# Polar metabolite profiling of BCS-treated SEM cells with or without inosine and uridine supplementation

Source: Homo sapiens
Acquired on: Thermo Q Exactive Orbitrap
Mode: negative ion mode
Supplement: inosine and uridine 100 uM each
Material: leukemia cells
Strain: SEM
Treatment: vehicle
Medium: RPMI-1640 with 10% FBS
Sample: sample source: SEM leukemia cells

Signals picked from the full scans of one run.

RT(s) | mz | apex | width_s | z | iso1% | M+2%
19 | 337.311 | 2.2e4 | 16 | - | - | -
19 | 141.057 | 2.2e4 | 8 | - | - | -
19 | 192.024 | 2.0e4 | 10 | - | - | -
19 | 142.052 | 1.8e4 | 7 | - | - | -
21 | 128.012 | 3.1e4 | 78 | - | - | -
21 | 190.037 | 2.1e4 | 41 | - | - | -
22 | 133.042 | 2.2e4 | 11 | - | - | -
22 | 111.058 | 2.1e4 | 25 | - | - | -
22 | 163.063 | 2.1e4 | 16 | - | - | -
22 | 388.968 | 2.1e4 | 5 | - | - | -
23 | 200.003 | 3.0e4 | 84 | - | - | -
23 | 79.957 | 2.3e4 | 11 | - | - | -
24 | 139.011 | 3.0e4 | 8 | - | - | -
24 | 99.045 | 2.3e4 | 24 | - | - | -
24 | 242.961 | 2.3e4 | 29 | - | - | -
24 | 211.037 | 2.1e4 | 23 | - | - | -
25 | 80.965 | 1.3e6 | 17 | - | - | -
25 | 529.462 | 9.0e4 | 98 | - | - | -
25 | 257.212 | 2.5e4 | 16 | - | - | -
27 | 120.058 | 3.0e4 | 8 | - | - | -
27 | 211.135 | 1.9e4 | 16 | - | - | -
28 | 119.036 | 2.4e4 | 8 | - | - | -
28 | 223.029 | 2.2e4 | 29 | - | - | -
29 | 132.058 | 3.2e4 | 13 | - | - | -
29 | 108.023 | 2.0e4 | 13 | - | - | -
30 | 112.989 | 1.1e5 | 7 | - | - | -
31 | 253.145 | 2.4e4 | 72 | - | - | -
31 | 139.977 | 2.1e4 | 8 | - | - | -
33 | 161.047 | 2.6e4 | 16 | - | - | -
34 | 94.984 | 3.1e4 | 23 | - | - | -
34 | 440.872 | 2.8e4 | 89 | - | - | -
34 | 594.963 | 2.7e4 | 77 | - | - | -
35 | 199.955 | 2.2e4 | 10 | - | - | -
35 | 299.913 | 1.9e4 | 12 | - | - | -
35 | 365.995 | 1.9e4 | 7 | - | - | -
36 | 644.961 | 2.0e4 | 20 | - | - | -
37 | 216.993 | 2.5e4 | 18 | - | - | -
39 | 130.052 | 2.3e4 | 6 | - | - | -
40 | 141.022 | 3.2e4 | 19 | - | - | -
40 | 171.001 | 3.1e4 | 101 | - | - | -
